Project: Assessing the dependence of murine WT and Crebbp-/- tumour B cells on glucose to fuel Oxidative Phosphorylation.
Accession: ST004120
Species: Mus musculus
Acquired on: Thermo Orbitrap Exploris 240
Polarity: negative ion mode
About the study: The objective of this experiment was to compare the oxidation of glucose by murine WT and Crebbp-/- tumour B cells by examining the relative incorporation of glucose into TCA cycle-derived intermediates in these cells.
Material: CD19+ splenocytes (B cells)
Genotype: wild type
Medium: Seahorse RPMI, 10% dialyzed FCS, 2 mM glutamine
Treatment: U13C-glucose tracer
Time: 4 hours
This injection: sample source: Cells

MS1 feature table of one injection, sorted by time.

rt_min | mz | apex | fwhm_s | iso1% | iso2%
1.95 | 166.051 | 6.7e4 | 20 | - | -
1.95 | 166.059 | 6.5e4 | 24 | - | -
1.96 | 149.108 | 4.5e5 | 5 | - | -
1.96 | 182.964 | 4.2e5 | 4 | - | -
1.96 | 93.035 | 3.4e5 | 14 | 10 | -
1.96 | 290.029 | 1.3e5 | 44 | - | -
1.96 | 394.108 | 4.7e4 | 25 | - | -
1.96 | 107.050 | 4.0e4 | 50 | - | -
1.98 | 200.119 | 4.2e5 | 7 | - | -
1.98 | 485.069 | 3.1e4 | 38 | - | -
1.99 | 90.042 | 3.9e4 | 54 | - | -
2.01 | 448.364 | 1.6e5 | 19 | 30 | -
2.01 | 222.021 | 3.1e4 | 19 | - | -
2.02 | 377.983 | 5.0e4 | 27 | - | -
2.02 | 179.056 | 4.5e4 | 30 | - | -
2.02 | 439.116 | 3.3e4 | 32 | - | -
2.02 | 371.072 | 3.3e4 | 28 | - | -
2.02 | 288.058 | 3.2e4 | 37 | - | -
2.04 | 73.030 | 4.7e5 | 6 | - | -
2.04 | 169.098 | 2.8e5 | 20 | - | -
2.04 | 483.106 | 3.3e4 | 30 | - | -
2.06 | 136.096 | 1.6e5 | 15 | - | -
2.06 | 83.025 | 1.0e5 | 5 | - | -
2.06 | 97.041 | 6.7e4 | 5 | - | -
2.06 | 91.030 | 6.4e4 | 7 | - | -
2.06 | 105.046 | 4.1e4 | 11 | - | -
2.06 | 93.019 | 4.1e4 | 13 | - | -
2.06 | 811.532 | 3.3e4 | 40 | - | -
2.07 | 98.949 | 5.6e5 | 3 | - | -
2.07 | 154.041 | 3.7e5 | 13 | - | -
2.07 | 165.058 | 1.3e5 | 9 | - | -
2.07 | 188.939 | 4.4e4 | 23 | - | -
2.09 | 220.062 | 1.4e5 | 26 | - | -
2.09 | 186.974 | 3.6e4 | 8 | - | -
2.09 | 655.106 | 3.1e4 | 23 | - | -
2.12 | 73.030 | 4.7e5 | 6 | - | -
2.12 | 75.018 | 9.2e4 | 7 | - | -
2.12 | 298.914 | 6.5e4 | 37 | - | -
2.12 | 154.947 | 4.1e4 | 31 | - | -
2.13 | 98.025 | 4.5e5 | 5 | - | -
2.13 | 71.014 | 1.3e5 | 17 | - | -
2.15 | 89.043 | 6.3e5 | 7 | - | -
2.15 | 166.051 | 6.6e4 | 5 | - | -
2.15 | 116.035 | 3.5e4 | 6 | - | -
2.15 | 253.086 | 3.3e4 | 9 | - | -
2.16 | 165.058 | 1.4e5 | 9 | - | -
2.16 | 277.145 | 3.3e4 | 12 | - | -
2.16 | 287.008 | 3.2e4 | 22 | - | -
2.18 | 98.025 | 4.2e5 | 5 | - | -
2.18 | 106.041 | 1.9e5 | 4 | - | -
2.18 | 83.025 | 9.7e4 | 4 | - | -
2.19 | 89.043 | 6.0e5 | 6 | 5 | -
2.19 | 239.023 | 5.6e4 | 21 | - | -
2.21 | 128.997 | 4.3e5 | 4 | - | -
2.21 | 160.015 | 3.3e4 | 31 | - | -
2.23 | 73.030 | 4.3e5 | 5 | - | -
2.23 | 103.999 | 2.7e5 | 116 | - | -
2.23 | 168.082 | 5.0e4 | 38 | - | -
2.23 | 491.991 | 4.7e4 | 26 | - | -
2.24 | 100.946 | 5.1e5 | 12 | - | -
2.24 | 154.041 | 3.9e5 | 9 | - | -
2.24 | 301.072 | 3.4e4 | 36 | - | -
2.26 | 165.058 | 1.2e5 | 9 | - | -
2.26 | 786.529 | 9.1e4 | 47 | - | -
2.26 | 344.978 | 3.4e4 | 8 | - | -
2.26 | 76.988 | 3.1e4 | 15 | - | -
2.27 | 129.019 | 4.2e5 | 4 | - | -
2.27 | 220.936 | 7.2e4 | 32 | - | -
2.29 | 182.964 | 4.2e5 | 255 | - | -
2.29 | 258.921 | 8.8e4 | 32 | - | -
2.29 | 336.898 | 4.5e4 | 19 | - | -
2.30 | 108.996 | 2.2e5 | 35 | - | -
2.30 | 470.009 | 7.5e4 | 30 | - | -
2.32 | 102.020 | 3.7e4 | 10 | - | -
2.32 | 226.929 | 3.6e4 | 41 | - | -
2.33 | 105.046 | 6.1e4 | 26 | - | -
2.33 | 75.011 | 5.5e4 | 12 | - | -
2.33 | 185.112 | 4.8e4 | 57 | - | -
2.33 | 207.012 | 4.0e4 | 14 | - | -
2.35 | 129.019 | 5.0e5 | 5 | - | -
2.35 | 106.041 | 2.1e5 | 6 | - | -
2.35 | 194.906 | 8.0e4 | 29 | - | -
2.35 | 392.031 | 7.4e4 | 25 | - | -
2.35 | 257.925 | 3.5e4 | 13 | - | -
2.36 | 171.139 | 2.6e5 | 27 | - | -
2.36 | 277.145 | 5.7e4 | 17 | - | -
2.36 | 251.140 | 3.2e4 | 28 | - | -
2.38 | 135.971 | 2.5e5 | 4 | - | -
2.38 | 183.139 | 8.5e4 | 31 | - | -
2.38 | 276.932 | 8.1e4 | 30 | - | -
2.38 | 241.181 | 7.4e4 | 25 | - | -
2.38 | 239.202 | 5.7e4 | 30 | - | -
2.38 | 159.007 | 4.9e4 | 13 | - | -
2.38 | 283.228 | 4.6e4 | 22 | - | -
2.38 | 141.029 | 4.4e4 | 38 | - | -
2.38 | 325.311 | 4.1e4 | 20 | - | -
2.38 | 244.985 | 4.0e4 | 33 | - | -
2.38 | 165.046 | 3.8e4 | 13 | - | -
2.38 | 190.143 | 3.7e4 | 25 | - | -
2.38 | 298.247 | 3.2e4 | 19 | - | -
2.40 | 227.202 | 3.3e5 | 31 | 21 | -
2.40 | 185.155 | 2.7e5 | 24 | - | -
2.40 | 199.170 | 2.3e5 | 27 | 17 | -
2.40 | 197.155 | 1.6e5 | 25 | - | -
2.40 | 169.123 | 1.2e5 | 27 | - | -
2.40 | 165.058 | 1.2e5 | 12 | - | -
2.40 | 75.011 | 9.9e4 | 7 | - | -
2.40 | 227.165 | 9.4e4 | 24 | - | -
2.40 | 82.043 | 6.3e4 | 23 | - | -
2.40 | 211.170 | 6.1e4 | 26 | - | -
2.41 | 91.022 | 5.7e5 | 25 | - | -
2.41 | 185.118 | 2.1e5 | 22 | - | -
2.41 | 293.176 | 1.4e5 | 21 | - | -
2.41 | 175.002 | 1.1e5 | 10 | - | -
2.41 | 301.217 | 8.4e4 | 18 | - | -
2.41 | 72.009 | 7.3e4 | 268 | - | -
2.41 | 444.199 | 5.7e4 | 20 | - | -
2.41 | 155.108 | 5.1e4 | 25 | - | -
2.41 | 240.927 | 5.0e4 | 19 | - | -
2.41 | 214.189 | 4.3e4 | 13 | - | -
2.41 | 142.051 | 3.5e4 | 15 | - | -
2.41 | 116.035 | 3.4e4 | 15 | - | -
2.43 | 129.092 | 3.0e5 | 14 | - | -
2.43 | 143.108 | 1.7e5 | 24 | - | -
2.43 | 196.025 | 1.5e5 | 20 | - | -
2.43 | 299.202 | 8.2e4 | 23 | - | -
2.43 | 199.007 | 6.0e4 | 16 | - | -
2.43 | 172.142 | 4.0e4 | 14 | - | -
2.43 | 603.119 | 3.9e4 | 35 | - | -
2.43 | 269.016 | 3.2e4 | 53 | - | -
2.44 | 94.066 | 5.6e5 | 28 | 7 | -
2.44 | 135.971 | 5.1e5 | 12 | - | -
2.44 | 241.217 | 5.0e5 | 28 | 19 | -
2.44 | 269.249 | 4.8e5 | 31 | 19 | -
2.44 | 158.127 | 3.2e5 | 20 | - | -
2.44 | 199.134 | 1.7e5 | 24 | - | -
2.44 | 175.124 | 1.2e5 | 26 | - | -
2.44 | 108.082 | 1.1e5 | 25 | - | -
2.44 | 213.150 | 1.0e5 | 28 | - | -
2.44 | 255.197 | 6.7e4 | 25 | - | -
2.44 | 147.093 | 5.4e4 | 27 | - | -
2.44 | 267.233 | 5.3e4 | 39 | - | -
2.44 | 299.259 | 5.3e4 | 21 | - | -
2.44 | 225.044 | 4.5e4 | 34 | - | -
2.44 | 186.158 | 3.9e4 | 16 | - | -
2.44 | 215.165 | 3.8e4 | 9 | - | -
2.44 | 225.025 | 3.6e4 | 11 | - | -
2.44 | 84.991 | 3.3e4 | 18 | - | -
2.44 | 311.223 | 3.2e4 | 19 | - | -
2.46 | 213.186 | 2.2e5 | 29 | - | -
2.46 | 166.058 | 1.1e5 | 10 | - | -
2.46 | 225.186 | 1.1e5 | 28 | - | -
2.46 | 137.024 | 9.4e4 | 8 | - | -
2.46 | 297.280 | 7.3e4 | 20 | - | -
2.46 | 279.233 | 4.3e4 | 25 | - | -
2.46 | 309.280 | 4.0e4 | 19 | - | -
2.46 | 197.118 | 3.8e4 | 14 | - | -
2.47 | 115.030 | 5.1e5 | 21 | - | -
2.47 | 189.140 | 2.2e5 | 25 | - | -
2.47 | 410.042 | 8.6e4 | 32 | - | -
2.47 | 332.065 | 6.8e4 | 10 | - | -
2.47 | 136.090 | 3.9e4 | 22 | - | -
2.47 | 169.054 | 3.5e4 | 11 | - | -
2.49 | 179.989 | 2.2e5 | 19 | - | -
2.49 | 141.092 | 2.0e5 | 23 | - | -
2.49 | 133.077 | 1.3e5 | 24 | - | -
2.49 | 189.132 | 9.4e4 | 22 | - | -
2.49 | 153.992 | 8.1e4 | 22 | - | -
2.49 | 177.092 | 8.0e4 | 13 | - | -
2.49 | 203.155 | 7.9e4 | 22 | - | -
2.49 | 255.160 | 4.8e4 | 19 | - | -
2.49 | 191.119 | 4.8e4 | 24 | - | -
2.49 | 313.079 | 4.3e4 | 55 | - | -
2.49 | 271.192 | 3.8e4 | 22 | - | -
2.49 | 257.176 | 3.3e4 | 12 | - | -
2.49 | 116.007 | 3.1e4 | 20 | - | -
2.50 | 269.103 | 2.1e5 | 13 | 16 | -
2.50 | 273.076 | 6.2e4 | 13 | - | -
2.50 | 138.988 | 5.2e4 | 11 | - | -
2.50 | 286.010 | 4.6e4 | 63 | - | -
2.50 | 764.523 | 3.3e4 | 15 | - | -
2.50 | 92.025 | 3.3e4 | 17 | - | -
2.50 | 266.151 | 3.2e4 | 8 | - | -
2.52 | 198.954 | 2.1e5 | 25 | - | -
2.52 | 328.155 | 1.9e5 | 19 | - | -
2.52 | 167.054 | 8.5e4 | 66 | - | -
2.52 | 473.282 | 7.8e4 | 13 | - | -
2.52 | 80.012 | 6.5e4 | 22 | - | -
2.52 | 197.958 | 6.4e4 | 12 | - | -
2.52 | 164.984 | 4.4e4 | 15 | - | -
2.52 | 328.983 | 3.8e4 | 32 | - | -
2.52 | 189.092 | 3.3e4 | 7 | - | -
2.52 | 812.543 | 3.2e4 | 8 | - | -
2.54 | 187.107 | 3.0e5 | 22 | - | -
2.54 | 165.058 | 1.2e5 | 9 | - | -
2.54 | 166.051 | 1.1e5 | 6 | - | -
2.54 | 261.113 | 9.0e4 | 19 | - | -
2.54 | 314.140 | 7.9e4 | 18 | - | -
2.54 | 188.952 | 5.4e4 | 5 | - | -
2.54 | 246.057 | 5.4e4 | 16 | - | -
2.54 | 762.508 | 4.1e4 | 9 | - | -
2.54 | 108.009 | 3.9e4 | 44 | - | -
2.54 | 272.093 | 3.9e4 | 12 | - | -
2.54 | 222.021 | 3.7e4 | 16 | - | -
2.54 | 186.077 | 3.6e4 | 11 | - | -
2.54 | 528.273 | 3.4e4 | 10 | - | -
2.54 | 215.138 | 3.4e4 | 12 | - | -
2.54 | 845.572 | 3.1e4 | 8 | - | -
2.55 | 154.087 | 2.7e5 | 8 | - | -
2.55 | 235.121 | 1.1e5 | 21 | - | -
2.55 | 267.109 | 8.3e4 | 14 | - | -
2.55 | 190.016 | 6.5e4 | 36 | - | -
2.55 | 243.160 | 6.0e4 | 15 | - | -
2.55 | 367.285 | 3.6e4 | 8 | - | -
2.55 | 343.138 | 3.4e4 | 15 | - | -
2.57 | 311.169 | 6.0e5 | 16 | 20 | -
2.57 | 325.184 | 5.8e5 | 18 | 22 | -
2.57 | 763.561 | 4.2e5 | 9 | 50 | 14
2.57 | 171.103 | 4.2e5 | 16 | 11 | -
2.57 | 171.012 | 3.2e5 | 5 | - | -
2.57 | 873.671 | 2.9e5 | 11 | 55 | 17
2.57 | 265.148 | 2.2e5 | 17 | - | -
2.57 | 116.929 | 1.5e5 | 18 | - | -
2.57 | 79.957 | 1.3e5 | 38 | - | -
2.57 | 871.655 | 1.3e5 | 15 | 60 | -
2.57 | 307.166 | 1.3e5 | 18 | - | -
2.57 | 194.119 | 1.2e5 | 11 | - | -
2.57 | 83.025 | 1.1e5 | 11 | - | -
2.57 | 239.093 | 1.0e5 | 18 | - | -
2.57 | 152.072 | 9.9e4 | 10 | - | -
2.57 | 210.114 | 7.9e4 | 19 | - | -
2.57 | 179.035 | 7.2e4 | 12 | - | -
2.57 | 162.031 | 6.0e4 | 7 | - | -
2.57 | 351.185 | 4.4e4 | 4 | - | -
2.57 | 201.150 | 3.8e4 | 8 | - | -
2.58 | 154.041 | 5.0e5 | 242 | 15 | -
2.58 | 386.182 | 4.5e5 | 9 | 23 | -
2.58 | 339.200 | 2.9e5 | 14 | - | -
2.58 | 297.153 | 2.3e5 | 19 | 18 | -
2.58 | 214.135 | 2.2e5 | 23 | - | -
2.58 | 325.156 | 1.9e5 | 13 | 28 | -
2.58 | 219.114 | 1.6e5 | 8 | - | -
2.58 | 448.212 | 9.1e4 | 6 | - | -
2.58 | 461.160 | 9.1e4 | 16 | - | -
2.58 | 262.145 | 7.1e4 | 16 | - | -
2.58 | 96.977 | 5.4e4 | 59 | - | -
2.58 | 255.088 | 4.9e4 | 13 | - | -
2.58 | 195.997 | 4.1e4 | 30 | - | -
2.58 | 118.993 | 3.9e4 | 17 | - | -
2.58 | 811.532 | 3.2e4 | 5 | - | -
2.60 | 239.140 | 6.0e5 | 28 | 15 | 25
2.60 | 115.004 | 6.0e5 | 65 | - | -
2.60 | 227.092 | 3.7e5 | 6 | - | -
2.60 | 689.418 | 3.3e5 | 4 | 34 | -
2.60 | 241.072 | 3.0e5 | 6 | - | -
2.60 | 223.061 | 2.6e5 | 6 | - | -
2.60 | 661.387 | 2.6e5 | 6 | - | -
2.60 | 464.315 | 2.5e5 | 5 | - | -
2.60 | 225.077 | 2.5e5 | 6 | - | -
2.60 | 112.986 | 2.4e5 | 19 | - | -
2.60 | 193.051 | 1.9e5 | 6 | - | -
2.60 | 460.328 | 1.6e5 | 3 | - | -
2.60 | 342.135 | 1.5e5 | 20 | - | -
2.60 | 351.145 | 1.2e5 | 7 | - | -
2.60 | 211.098 | 1.2e5 | 5 | - | -
2.60 | 297.134 | 1.0e5 | 5 | - | -
2.60 | 668.339 | 9.9e4 | 4 | - | -
2.60 | 221.155 | 9.2e4 | 12 | - | -
2.60 | 275.093 | 9.0e4 | 18 | - | -
2.60 | 162.982 | 8.9e4 | 25 | - | -
2.60 | 317.139 | 8.9e4 | 18 | - | -
2.60 | 166.016 | 8.7e4 | 48 | - | -
2.60 | 418.187 | 8.5e4 | 14 | - | -
2.60 | 229.145 | 8.0e4 | 18 | - | -
2.60 | 227.129 | 7.8e4 | 20 | - | -
2.60 | 298.130 | 6.7e4 | 10 | - | -
2.60 | 330.171 | 6.6e4 | 18 | - | -
2.60 | 329.159 | 4.1e4 | 23 | - | -
2.61 | 157.087 | 5.3e5 | 4 | - | -
2.61 | 242.176 | 5.2e5 | 5 | - | -
2.61 | 436.283 | 4.6e5 | 4 | - | -
2.61 | 599.320 | 4.5e5 | 3 | - | -
2.61 | 199.098 | 4.5e5 | 4 | - | -
2.61 | 260.129 | 4.2e5 | 4 | - | -
2.61 | 213.077 | 3.3e5 | 4 | - | -
2.61 | 542.346 | 3.2e5 | 4 | - | -
2.61 | 199.061 | 3.1e5 | 4 | - | -
2.61 | 254.103 | 2.8e5 | 5 | - | -
2.61 | 205.051 | 2.2e5 | 4 | - | -
2.61 | 435.252 | 2.1e5 | 4 | - | -
2.61 | 326.125 | 2.0e5 | 6 | - | -
2.61 | 155.035 | 2.0e5 | 4 | - | -
2.61 | 223.109 | 1.8e5 | 4 | - | -
2.61 | 127.076 | 1.7e5 | 10 | - | -
2.61 | 317.124 | 1.6e5 | 4 | - | -
2.61 | 211.061 | 1.6e5 | 4 | - | -
2.61 | 463.283 | 1.5e5 | 4 | - | -
2.61 | 215.092 | 1.5e5 | 6 | - | -
2.61 | 397.198 | 1.5e5 | 6 | - | -
2.61 | 213.113 | 1.3e5 | 13 | - | -
2.61 | 169.087 | 1.3e5 | 5 | - | -
2.61 | 166.994 | 1.3e5 | 15 | - | -
2.61 | 197.082 | 1.3e5 | 6 | - | -
2.61 | 168.067 | 1.2e5 | 6 | - | -
2.61 | 187.098 | 1.1e5 | 12 | - | -
2.61 | 173.082 | 1.1e5 | 6 | - | -
2.61 | 163.076 | 1.1e5 | 5 | - | -
2.61 | 385.151 | 1.0e5 | 5 | - | -
2.61 | 222.041 | 9.4e4 | 6 | - | -
2.61 | 201.113 | 9.2e4 | 6 | - | -
2.61 | 113.024 | 8.2e4 | 10 | - | -
2.61 | 522.356 | 8.0e4 | 4 | - | -
2.61 | 141.021 | 6.7e4 | 20 | - | -
2.61 | 283.192 | 6.0e4 | 42 | - | -
2.61 | 293.151 | 6.0e4 | 12 | - | -
2.61 | 252.088 | 5.8e4 | 9 | - | -
2.61 | 131.071 | 5.7e4 | 6 | - | -
2.61 | 126.020 | 5.7e4 | 7 | - | -
2.61 | 253.145 | 5.3e4 | 15 | - | -
2.61 | 149.072 | 4.5e4 | 25 | - | -
2.61 | 82.041 | 4.5e4 | 27 | - | -
2.61 | 365.088 | 4.4e4 | 18 | - | -
2.61 | 342.998 | 4.3e4 | 16 | - | -
2.61 | 167.071 | 4.3e4 | 11 | - | -
2.61 | 191.035 | 4.2e4 | 17 | - | -
2.63 | 209.045 | 6.3e5 | 4 | - | -
2.63 | 73.030 | 6.1e5 | 51 | - | -
2.63 | 133.992 | 6.0e5 | 3 | - | -
2.63 | 366.166 | 6.0e5 | 3 | - | -
2.63 | 143.035 | 5.8e5 | 4 | - | -
2.63 | 240.104 | 5.3e5 | 3 | 26 | 26
2.63 | 224.093 | 5.1e5 | 4 | - | -
2.63 | 143.071 | 4.9e5 | 4 | - | -
2.63 | 121.041 | 4.4e5 | 3 | - | -
2.63 | 113.061 | 4.3e5 | 4 | - | -
2.63 | 170.082 | 3.5e5 | 5 | - | -
2.63 | 570.454 | 3.3e5 | 3 | 45 | -
2.63 | 129.056 | 3.2e5 | 4 | - | -
2.63 | 99.045 | 3.1e5 | 4 | - | -
2.63 | 135.045 | 3.1e5 | 4 | - | -
2.63 | 217.108 | 3.1e5 | 4 | - | -
2.63 | 181.062 | 3.0e5 | 3 | - | -
2.63 | 187.061 | 2.7e5 | 4 | - | -
2.63 | 185.046 | 2.7e5 | 5 | - | -
2.63 | 159.066 | 2.4e5 | 4 | - | -
2.63 | 173.046 | 2.3e5 | 5 | - | -
2.63 | 201.077 | 2.2e5 | 5 | - | -
2.63 | 173.118 | 2.2e5 | 4 | - | -
2.63 | 226.930 | 2.1e5 | 5 | - | -
2.63 | 258.114 | 1.9e5 | 4 | - | -
2.63 | 99.020 | 1.8e5 | 6 | - | -
2.63 | 111.045 | 1.8e5 | 5 | - | -
2.63 | 186.113 | 1.8e5 | 3 | - | -
2.63 | 140.072 | 1.7e5 | 4 | - | -
2.63 | 156.067 | 1.7e5 | 5 | - | -
2.63 | 240.124 | 1.6e5 | 3 | - | -
2.63 | 117.056 | 1.6e5 | 3 | - | -
2.63 | 215.056 | 1.6e5 | 6 | - | -
2.63 | 344.150 | 1.6e5 | 4 | - | -
2.63 | 243.088 | 1.5e5 | 4 | - | -
2.63 | 178.054 | 1.5e5 | 5 | - | -
2.63 | 283.008 | 1.4e5 | 3 | - | -
2.63 | 206.163 | 1.4e5 | 9 | - | -
2.63 | 166.051 | 1.3e5 | 9 | - | -
2.63 | 240.088 | 1.2e5 | 5 | - | -
2.63 | 127.040 | 1.2e5 | 6 | - | -
2.63 | 454.175 | 1.2e5 | 5 | - | -
2.63 | 312.145 | 1.2e5 | 6 | - | -
2.63 | 145.051 | 1.2e5 | 6 | - | -
2.63 | 224.028 | 1.1e5 | 6 | - | -
2.63 | 310.130 | 1.1e5 | 6 | - | -
2.63 | 177.056 | 1.1e5 | 5 | - | -
2.63 | 231.087 | 1.1e5 | 5 | - | -
2.63 | 203.056 | 1.0e5 | 3 | - | -
2.63 | 99.009 | 1.0e5 | 6 | - | -
2.63 | 215.129 | 1.0e5 | 6 | - | -
2.63 | 210.077 | 1.0e5 | 9 | - | -
2.63 | 94.030 | 9.8e4 | 6 | - | -
2.63 | 196.062 | 9.3e4 | 5 | - | -
2.63 | 229.108 | 9.2e4 | 7 | - | -
2.63 | 316.140 | 8.9e4 | 5 | - | -
2.63 | 151.040 | 8.8e4 | 26 | - | -
2.63 | 267.065 | 8.1e4 | 6 | - | -
2.63 | 175.098 | 8.0e4 | 6 | - | -
2.63 | 270.098 | 7.6e4 | 17 | - | -
2.63 | 82.961 | 7.6e4 | 49 | - | -
2.63 | 181.087 | 7.3e4 | 12 | - | -
2.63 | 235.170 | 7.0e4 | 12 | - | -
2.63 | 166.041 | 6.6e4 | 9 | - | -
2.63 | 95.025 | 6.2e4 | 30 | - | -
2.63 | 141.056 | 6.1e4 | 10 | - | -
2.63 | 436.165 | 6.0e4 | 4 | - | -
2.64 | 128.997 | 4.1e5 | 246 | - | -
2.64 | 600.242 | 2.1e5 | 3 | - | -
2.64 | 481.750 | 2.1e5 | 4 | - | -
2.64 | 106.041 | 1.9e5 | 8 | - | -
2.64 | 481.247 | 1.5e5 | 4 | - | -
2.64 | 153.072 | 6.4e4 | 6 | - | -
2.66 | 185.118 | 8.5e4 | 140 | - | -
2.66 | 553.426 | 8.1e4 | 6 | - | -
